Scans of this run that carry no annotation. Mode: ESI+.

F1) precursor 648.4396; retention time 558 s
strong (>30%): 648.4382
medium (5-30%): 247.8291 645.4688 645.5154 646.3812 646.4756
weak (<5%): 175.1342 331.2358 487.3327 509.5541

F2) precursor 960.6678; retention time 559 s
strong (>30%): 960.6686
medium (5-30%): 261.1311 695.9235 910.2825 956.6783 957.6756 958.1924 958.3526 958.6759 959.1238

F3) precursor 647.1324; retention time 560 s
strong (>30%): 233.0553 235.0447 359.2272 614.4095 633.5404 644.4589 644.9340 645.4500 645.4834 645.5297

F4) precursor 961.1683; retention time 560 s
strong (>30%): 961.1664
medium (5-30%): 793.4937 957.6060 957.6976 958.1464 958.1971 958.3207 958.5715 958.6262 958.6779

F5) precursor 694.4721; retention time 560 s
strong (>30%): 691.4891 694.4737
medium (5-30%): 309.2761 311.2911 678.6560 691.0081 691.7938 692.4575 692.5558 692.7902

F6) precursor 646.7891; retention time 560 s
strong (>30%): 117.0884 157.1226 175.1333 202.1131 267.1825 269.2283 641.1185 643.4305 643.5109 644.4265

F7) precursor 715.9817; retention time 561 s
strong (>30%): 715.9790
medium (5-30%): 108.0865 307.2623 311.2965 429.2423 712.1745 712.4967 713.4590 713.5530 714.0144

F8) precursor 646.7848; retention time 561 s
strong (>30%): 123.0847 273.1822 361.2431 387.2413 534.8188 643.4042 643.4923 643.5504 643.6572 643.7919

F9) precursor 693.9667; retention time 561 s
strong (>30%): 307.2638 693.9584
medium (5-30%): 189.1050 309.2773 385.2448 690.5489 690.7653 691.4940 691.7882 692.0309

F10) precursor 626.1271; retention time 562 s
strong (>30%): 623.0319
medium (5-30%): 541.0092 622.0263 624.0314
weak (<5%): 245.9357

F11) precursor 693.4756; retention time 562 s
strong (>30%): 693.4725
medium (5-30%): 151.1442 307.2595 662.9563 689.9692 690.4984 691.0007 691.1267 691.4855 691.7916

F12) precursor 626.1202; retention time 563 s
strong (>30%): 623.0318
medium (5-30%): 622.0291 624.0323
weak (<5%): 245.9385 541.0068

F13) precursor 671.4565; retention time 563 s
strong (>30%): 642.4320 669.4745 669.9261 671.4519
medium (5-30%): 215.0243 325.2763 648.8630 649.1396 667.1278 668.4832

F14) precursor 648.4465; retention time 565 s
strong (>30%): 648.4382
medium (5-30%): 645.4888 646.4401
weak (<5%): 206.1647 247.1577 387.2294 447.3070 504.2240 593.3845 620.7050

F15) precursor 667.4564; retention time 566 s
strong (>30%): 667.4576
medium (5-30%): 109.1003 237.1191 264.2672 267.1870 309.2828 503.3163 664.4571 665.4309 665.5324

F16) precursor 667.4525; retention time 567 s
strong (>30%): 667.4515
medium (5-30%): 215.1481 273.1907 302.2304 383.1223 439.1056 568.5769 611.4100 665.4211 665.5380

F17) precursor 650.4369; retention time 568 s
strong (>30%): 648.1049 648.4402 648.7747
medium (5-30%): 117.0912 647.4352 647.4699 647.7676 648.3765 650.4410
weak (<5%): 273.1878

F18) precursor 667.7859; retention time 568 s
strong (>30%): 667.7935
medium (5-30%): 117.0897 130.0667 313.2030 385.2315 652.8594 659.4203 663.9705 664.4443 665.4720

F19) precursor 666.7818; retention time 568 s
strong (>30%): 666.7825
medium (5-30%): 306.1989 309.2903 327.0731 328.0816 583.8929 661.8219 662.9030 663.5118 664.9292

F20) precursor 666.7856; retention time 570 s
strong (>30%): 117.0931 663.4612 666.7812
medium (5-30%): 115.0760 157.1201 291.2123 369.2211 554.8607 663.3232 664.4625

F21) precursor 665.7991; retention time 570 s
strong (>30%): 115.0756 117.0941 233.1315 331.2176 439.2065 551.3443 589.3869 662.4360 663.4230 663.5002

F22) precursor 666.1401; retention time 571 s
strong (>30%): 80.9516 233.1784 282.2754 446.8166 553.3713 576.7535 661.8362 662.4496 663.4515 664.4531

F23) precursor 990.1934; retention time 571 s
strong (>30%): 990.1855
medium (5-30%): 195.1355 267.1642 357.1489 910.1003 942.4927 986.6351 987.6982 988.1533 988.6628

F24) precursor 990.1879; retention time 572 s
strong (>30%): 990.1953
medium (5-30%): 837.0433 881.3040 986.1025 986.6513 986.7552 987.0900 987.6111 987.6523 988.6852

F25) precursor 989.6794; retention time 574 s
strong (>30%): 989.6876
medium (5-30%): 651.4315 822.5855 904.6074 908.8033 925.8848 931.9901 951.6770 987.6321 987.6883

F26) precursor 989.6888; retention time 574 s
strong (>30%): 989.6873
medium (5-30%): 145.0868 663.5049 879.7370 928.0074 985.6490 986.2824 986.6889 987.1522 987.6860

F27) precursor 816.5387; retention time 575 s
strong (>30%): 814.6002 816.5405
medium (5-30%): 385.2884 393.2730 728.4949 812.5432 813.5692 813.6277 814.0543 814.5615

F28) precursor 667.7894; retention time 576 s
strong (>30%): 667.7880
weak (<5%): 117.0872 175.1346 215.1420 325.2199 648.6314 648.7896 660.4645 664.4581 666.1337

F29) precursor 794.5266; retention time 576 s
strong (>30%): 794.5167
medium (5-30%): 307.2625 513.3602 755.5057 790.9891 791.5467 791.6039 792.0266 792.0616 792.5562

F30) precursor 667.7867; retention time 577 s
strong (>30%): 667.7907
weak (<5%): 157.1256 175.1329 215.1438 325.2235 429.2867 660.1252 665.4777 665.5371 665.8138

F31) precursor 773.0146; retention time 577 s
strong (>30%): 769.5231 773.0111
medium (5-30%): 252.1006 262.2575 303.1352 309.2732 311.3126 667.4695 770.0153 771.0415

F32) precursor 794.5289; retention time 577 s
strong (>30%): 792.5493 794.5256
medium (5-30%): 115.0756 247.8296 309.2894 389.2526 496.3368 712.5042 715.4622 791.6189

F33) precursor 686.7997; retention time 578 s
strong (>30%): 686.7970
medium (5-30%): 115.0750 403.2495 404.2480 683.4797 683.5184 683.9496 684.3581 684.4048 684.4479

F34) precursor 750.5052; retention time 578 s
strong (>30%): 750.4988
medium (5-30%): 307.2647 309.2754 683.5381 739.6359 747.4650 748.2018 748.4695 748.5377 748.9998

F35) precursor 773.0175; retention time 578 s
strong (>30%): 773.0116
medium (5-30%): 277.1333 307.2593 309.2819 485.2931 487.4670 583.8979 642.4404 769.5220 769.5721

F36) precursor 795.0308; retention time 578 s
strong (>30%): 309.2858 795.0317
medium (5-30%): 267.1754 311.2953 410.2724 583.3820 791.0239 791.5330 792.0706 793.4913

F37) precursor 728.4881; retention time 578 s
strong (>30%): 728.4896
medium (5-30%): 309.2722 333.2076 685.4453 725.0132 725.5189 725.5751 725.8217 726.0161 726.4996

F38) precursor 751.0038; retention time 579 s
strong (>30%): 751.0032
medium (5-30%): 307.2641 309.2746 389.2863 416.2648 440.3708 747.4978 748.4517 748.5527 748.7703

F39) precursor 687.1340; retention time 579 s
strong (>30%): 687.1320
medium (5-30%): 109.0987 160.9504 554.8748 667.6376 668.1395 683.4785 684.4637 684.9644 685.4525

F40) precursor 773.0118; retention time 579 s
strong (>30%): 769.5436 770.5348 773.0136
medium (5-30%): 307.2701 308.2691 309.2789 313.1977 485.2856 767.9774 771.0438

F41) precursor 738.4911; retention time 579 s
strong (>30%): 311.2950 411.3597 569.3732 686.8060 735.2958 735.5243 735.5670 735.9633 736.4579 736.9763

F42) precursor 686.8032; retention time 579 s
strong (>30%): 684.4556 684.9596 686.7994
medium (5-30%): 186.1217 195.1637 404.2659 683.4669 683.9448 683.9889 685.1393

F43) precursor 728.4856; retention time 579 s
strong (>30%): 726.5009 728.4851
medium (5-30%): 197.0738 293.1375 322.1284 402.8831 724.7040 724.9997 725.5042 725.9968

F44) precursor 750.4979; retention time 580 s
strong (>30%): 750.4998
medium (5-30%): 133.0765 283.2590 444.7008 490.3245 625.3499 747.0280 747.5157 748.0229 748.4914

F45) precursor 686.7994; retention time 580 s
strong (>30%): 684.4598 686.7991
medium (5-30%): 175.1386 215.1465 403.2517 473.3005 599.3730 683.4843 683.9894 684.9713

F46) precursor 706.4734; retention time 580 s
strong (>30%): 706.4745
medium (5-30%): 537.2115 553.3610 702.4587 702.9949 703.4904 703.8179 703.9968 704.4874 704.5442

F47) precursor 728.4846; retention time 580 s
strong (>30%): 728.4847
medium (5-30%): 103.0746 123.0458 254.1701 307.2628 324.8908 374.7769 571.0469 725.0048 726.5201

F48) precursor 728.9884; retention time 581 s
strong (>30%): 728.9932
medium (5-30%): 217.1612 309.2733 561.4555 725.2361 725.5224 725.6115 726.0182 726.4839 726.5167

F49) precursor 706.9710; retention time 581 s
strong (>30%): 706.9758
medium (5-30%): 89.0609 238.1132 255.1291 272.8413 307.2635 316.9548 672.7864 703.5167 704.5097

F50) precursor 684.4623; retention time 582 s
strong (>30%): 684.4550
medium (5-30%): 101.0797 401.2407 403.2534 487.3329 554.3801 680.9416 681.4655 681.9985 682.4248

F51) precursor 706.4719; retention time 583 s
strong (>30%): 706.4745
medium (5-30%): 99.0470 108.0744 117.0887 269.0782 391.2487 687.4615 703.5356 704.0248 704.5159

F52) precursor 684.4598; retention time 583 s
strong (>30%): 117.0902 684.4630
medium (5-30%): 175.1376 403.2657 466.3033 641.4288 680.4483 681.2332 681.4657 682.4844

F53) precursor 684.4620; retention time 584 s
strong (>30%): 175.1364 247.8260 305.8665 680.9711 682.4390 684.4556
medium (5-30%): 302.2083 403.2488 663.9796 681.3456

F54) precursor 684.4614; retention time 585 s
strong (>30%): 467.3167 682.4694 684.4645
medium (5-30%): 175.1323 331.2274 409.7696 561.3639 641.9262 679.4483 680.4878

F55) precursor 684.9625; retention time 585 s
strong (>30%): 247.8275 681.8727 682.4380 682.4868 684.9716
medium (5-30%): 193.1157 244.1674 679.7928 681.4610 681.9780

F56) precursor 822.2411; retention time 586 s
strong (>30%): 822.2328
medium (5-30%): 101.0941 786.5356 818.1987 818.5213 819.0543 819.5596 819.6056 820.5303 820.5844

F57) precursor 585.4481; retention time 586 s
strong (>30%): 585.4491
medium (5-30%): 529.3926
weak (<5%): 81.0679 140.1507 558.0120 582.5307 583.2692 583.3340 583.4279 583.5997

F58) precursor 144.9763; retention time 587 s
strong (>30%): 121.9661
medium (5-30%): 131.9613

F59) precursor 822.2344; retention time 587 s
strong (>30%): 822.2346
medium (5-30%): 99.0819 680.8823 807.0146 818.5527 819.0355 819.5560 820.1526 820.5457 820.5902

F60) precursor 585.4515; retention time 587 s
strong (>30%): 585.4492
medium (5-30%): 529.3978 583.3931
weak (<5%): 82.9444 111.0435 247.0459 311.1431 419.0150 447.1649 547.0067

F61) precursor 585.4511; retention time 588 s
strong (>30%): 585.4514
medium (5-30%): 558.0225
weak (<5%): 123.0439 137.9654 209.0943 236.1573 355.1499 529.3898 546.9908 582.8931

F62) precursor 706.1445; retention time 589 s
strong (>30%): 703.5194 704.4947 706.1533
medium (5-30%): 391.2458 631.9288 686.8034 702.9943 703.3312 704.0069 704.5735

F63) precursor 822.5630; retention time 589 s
strong (>30%): 822.5690
medium (5-30%): 641.9299 699.0944 782.5471 802.0389 818.5563 819.5539 820.5351 820.9258 820.9894

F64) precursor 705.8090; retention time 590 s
strong (>30%): 705.8184
medium (5-30%): 175.1351 243.1517 319.6793 687.1257 687.4636 702.5284 703.4868 703.8279 704.0108

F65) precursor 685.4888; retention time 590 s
strong (>30%): 117.0859 304.1389 305.8712 309.2856 583.3912 669.5683 681.9033 682.2244 682.4602 683.4517

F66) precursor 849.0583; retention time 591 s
strong (>30%): 845.5983 846.5516 849.0682
medium (5-30%): 240.2345 283.2637 309.2765 795.7304 845.0785 847.0210 847.5446

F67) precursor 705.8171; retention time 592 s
strong (>30%): 703.5162 705.8129
medium (5-30%): 81.0308 305.8765 649.5392 686.8031 702.5256 702.9852 703.9634 704.1494

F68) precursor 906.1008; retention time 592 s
strong (>30%): 904.5886 906.1004
medium (5-30%): 283.2724 309.2746 826.5526 827.0629 902.1093 903.5869 904.4771 904.5411

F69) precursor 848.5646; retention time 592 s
strong (>30%): 848.5641
medium (5-30%): 221.0860 283.2674 310.2874 311.2898 765.5117 817.5458 845.0827 846.5698 846.6213

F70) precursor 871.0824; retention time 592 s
strong (>30%): 309.2793 871.0864
medium (5-30%): 217.1039 612.4236 857.8834 866.9303 867.5877 868.0922 869.0956 869.3610

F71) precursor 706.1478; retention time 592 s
strong (>30%): 706.1487
medium (5-30%): 267.1779 649.4437 686.7966 687.1362 703.0039 703.4796 703.5397 704.0231 704.4792

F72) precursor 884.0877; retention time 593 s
strong (>30%): 884.0887
medium (5-30%): 309.2778 804.5382 880.0645 880.2744 880.6026 880.9355 881.0958 881.5976 882.5768

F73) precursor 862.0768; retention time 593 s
strong (>30%): 862.0760
medium (5-30%): 199.1480 309.2807 628.7776 858.0675 858.5773 859.6012 860.0446 860.0905 860.5507

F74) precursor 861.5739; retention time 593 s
strong (>30%): 861.5743
medium (5-30%): 283.2655 309.2880 773.5179 857.5548 858.0659 858.5780 859.0769 859.5844 859.6296

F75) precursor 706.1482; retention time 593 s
strong (>30%): 706.1463
medium (5-30%): 115.0727 248.1653 272.1846 591.3813 702.5255 703.5041 703.8242 704.0021 704.4937

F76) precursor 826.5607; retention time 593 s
strong (>30%): 822.5710 822.9053 826.5491
medium (5-30%): 309.2723 737.4999 822.2362 823.2200 823.5652 823.6215 824.5250

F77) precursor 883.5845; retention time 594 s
strong (>30%): 883.5867
medium (5-30%): 283.2759 309.2803 699.4679 804.5338 818.0515 873.4496 880.0836 880.6165 881.0994

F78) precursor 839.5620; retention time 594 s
strong (>30%): 839.5609
medium (5-30%): 283.2586 309.2752 522.3848 759.0352 823.6784 835.5494 835.6043 837.0768 837.5838

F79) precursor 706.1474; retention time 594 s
strong (>30%): 706.1480
medium (5-30%): 703.5037 704.0022
weak (<5%): 248.1602 287.0189 445.2748 576.3580 617.3760 619.3889 687.4872

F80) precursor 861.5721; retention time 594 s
strong (>30%): 861.5733
medium (5-30%): 309.2802 355.1451 517.3375 783.0348 857.6024 858.0778 859.1025 859.5751 860.0518

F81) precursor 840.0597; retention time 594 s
strong (>30%): 840.0613
medium (5-30%): 227.8112 309.2780 310.2881 758.4952 836.5618 837.5770 837.6474 837.8881 838.0656

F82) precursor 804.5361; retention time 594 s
strong (>30%): 802.5233 804.5389
medium (5-30%): 101.0999 309.2810 800.5034 801.0280 801.0800 801.5367 802.0432 803.0180

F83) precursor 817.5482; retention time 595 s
strong (>30%): 817.5441
medium (5-30%): 305.8753 309.2757 525.3540 662.4357 737.5129 813.5291 814.0510 815.0820 815.5709

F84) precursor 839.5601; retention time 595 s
strong (>30%): 839.5597
medium (5-30%): 283.2672 309.2823 822.5480 835.5463 836.0469 836.5512 837.0645 837.6225
weak (<5%): 760.5012

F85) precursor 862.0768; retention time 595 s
strong (>30%): 862.0767
medium (5-30%): 309.2789 774.0328 782.5164 858.0718 858.6047 859.0675 859.5521 859.6106 860.0843

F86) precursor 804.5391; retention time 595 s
strong (>30%): 309.2759 802.5488 804.5361
medium (5-30%): 175.1377 283.2661 310.2699 801.2338 801.5463 802.0609 803.0228

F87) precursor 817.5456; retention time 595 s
strong (>30%): 817.5441
medium (5-30%): 247.8318 309.2716 525.3533 612.4169 814.0455 814.5547 815.0717 815.5726 816.0346

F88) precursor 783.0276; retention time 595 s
strong (>30%): 783.0289
medium (5-30%): 283.2786 310.2821 779.5015 779.5829 780.0389 780.5303 781.0065 781.1407 781.5236

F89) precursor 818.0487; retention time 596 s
strong (>30%): 818.0471
medium (5-30%): 215.1470 309.2785 371.2345 405.9099 554.3637 814.0510 814.5305 815.0633 815.5682

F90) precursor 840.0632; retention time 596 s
strong (>30%): 840.0620
medium (5-30%): 309.2931 802.7518 837.0602 837.5751 837.6505 838.2475
weak (<5%): 760.5193 768.5630 773.5223

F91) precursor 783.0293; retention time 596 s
strong (>30%): 783.0258
medium (5-30%): 283.2666 309.2859 752.5178 779.4905 779.5433 780.0190 780.4827 780.9466 781.0676

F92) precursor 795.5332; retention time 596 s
strong (>30%): 795.5308
medium (5-30%): 309.2797 311.2867 791.5391 792.0323 792.4962 792.5514 793.0520 793.5374
weak (<5%): 767.5552

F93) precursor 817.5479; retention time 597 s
strong (>30%): 817.5437
medium (5-30%): 309.2782 554.3757 815.0627 815.5739
weak (<5%): 117.0932 248.1690 311.2895 679.4640 813.5405

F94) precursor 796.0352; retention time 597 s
strong (>30%): 796.0338
medium (5-30%): 227.1248 283.2575 309.2783 310.2785 792.0391 793.5669 794.0381 794.5231
weak (<5%): 760.4985

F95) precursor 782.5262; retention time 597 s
strong (>30%): 782.5283
medium (5-30%): 283.2610 309.2791 779.5375 780.0416 780.5359 781.0122
weak (<5%): 687.4564 761.1767 779.3478

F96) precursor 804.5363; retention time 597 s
strong (>30%): 804.5386
medium (5-30%): 117.0868 137.1057 309.2798 716.9890 795.5240 802.0313 802.0692 802.5308 803.0198

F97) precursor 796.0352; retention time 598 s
strong (>30%): 796.0360
medium (5-30%): 309.2795 793.0585 793.5684
weak (<5%): 283.2686 310.2899 739.0006 761.0189 792.5262 794.0602

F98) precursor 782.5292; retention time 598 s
strong (>30%): 782.5282
medium (5-30%): 283.2668 309.2828 310.2825 752.0234 780.5246 780.9982
weak (<5%): 779.0878 779.5402 780.0575

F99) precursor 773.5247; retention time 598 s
strong (>30%): 773.5201
medium (5-30%): 239.0800 283.2606 309.2712 310.2863 738.4943 769.5175 771.0342 771.5490 771.6024

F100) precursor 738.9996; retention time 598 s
strong (>30%): 739.0008
medium (5-30%): 133.0979 283.2661 309.2775 369.3612 569.2968 735.5134 736.4856 736.9786 737.4901

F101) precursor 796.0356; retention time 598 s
strong (>30%): 796.0364
medium (5-30%): 309.2777 761.0162 793.0603 793.5591 794.0554
weak (<5%): 310.2867 791.6456 792.4826 792.5460

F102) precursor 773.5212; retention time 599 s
strong (>30%): 773.5200
medium (5-30%): 283.2655 309.2761 769.5191 770.0261 771.0494
weak (<5%): 487.3069 532.0299 771.5058 771.5513

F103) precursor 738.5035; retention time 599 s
strong (>30%): 738.4998
medium (5-30%): 283.2596 309.2795 735.5030 735.5739 735.9983 736.4935 736.9979
weak (<5%): 598.3897 668.1519

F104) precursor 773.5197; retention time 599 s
strong (>30%): 773.5207
medium (5-30%): 309.2783 771.0320
weak (<5%): 738.9977 769.5078 770.0102 770.0675 770.5346 771.5341 771.5995

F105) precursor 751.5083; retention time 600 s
strong (>30%): 751.5104
medium (5-30%): 283.2607 309.2773 716.4965 749.0274 749.5182 749.5760 749.8314
weak (<5%): 748.0187 748.5007

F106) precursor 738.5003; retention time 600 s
strong (>30%): 738.5043
medium (5-30%): 309.2784 735.9959 736.4772 736.5380 736.9865
weak (<5%): 283.2644 409.2994 706.8401 735.4966

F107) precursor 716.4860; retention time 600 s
strong (>30%): 716.4901
medium (5-30%): 185.1190 243.1622 297.1928 674.7575 713.0088 713.5761 713.9977 714.4725 714.9734

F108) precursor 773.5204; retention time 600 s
strong (>30%): 773.5220
medium (5-30%): 309.2793 771.5449
weak (<5%): 310.2746 715.8031 769.5138 769.6191 770.0154 771.0289 771.7845

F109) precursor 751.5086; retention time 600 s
strong (>30%): 751.5084
medium (5-30%): 87.0519 283.2632 309.2775 747.5048 748.0125 748.5021 749.0126 749.5244 749.8353

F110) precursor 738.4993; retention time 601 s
strong (>30%): 738.5005
medium (5-30%): 309.2911 735.9883 736.4823 736.9955
weak (<5%): 175.1378 283.2582 735.4442 735.5096 736.7629

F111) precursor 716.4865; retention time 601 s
strong (>30%): 716.4860
medium (5-30%): 175.1346 283.2573 309.2789 714.0076 714.4656 714.5147 714.9795
weak (<5%): 186.1313 712.9978

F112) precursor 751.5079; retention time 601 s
strong (>30%): 751.5070
medium (5-30%): 309.2783 748.0106 749.0322 749.5258
weak (<5%): 87.0544 310.2816 716.9912 748.5135 749.8571

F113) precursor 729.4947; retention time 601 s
strong (>30%): 685.4366 686.4403 729.4954
medium (5-30%): 687.4446
weak (<5%): 309.2805

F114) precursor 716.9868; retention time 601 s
strong (>30%): 716.9891
medium (5-30%): 267.1790 383.1353 439.1975 495.2672 551.3270 663.4543 714.5083 715.0070 715.4760

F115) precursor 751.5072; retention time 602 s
strong (>30%): 751.5089
medium (5-30%): 309.2804 748.0043 749.0165 749.8386
weak (<5%): 310.2744 326.7425 748.5230 748.8430 749.5101

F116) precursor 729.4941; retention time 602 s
strong (>30%): 685.4343 686.4363 729.4955
medium (5-30%): 687.4427

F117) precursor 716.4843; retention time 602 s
strong (>30%): 716.4886
medium (5-30%): 228.8141 247.1567 309.2795 495.2526 551.3270 658.4883 712.5002 713.5439 714.9726

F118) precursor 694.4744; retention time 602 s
strong (>30%): 694.4756
medium (5-30%): 186.1253 215.1496 233.1711 283.2621 309.2783 408.2610 525.3536 691.4954 692.4727
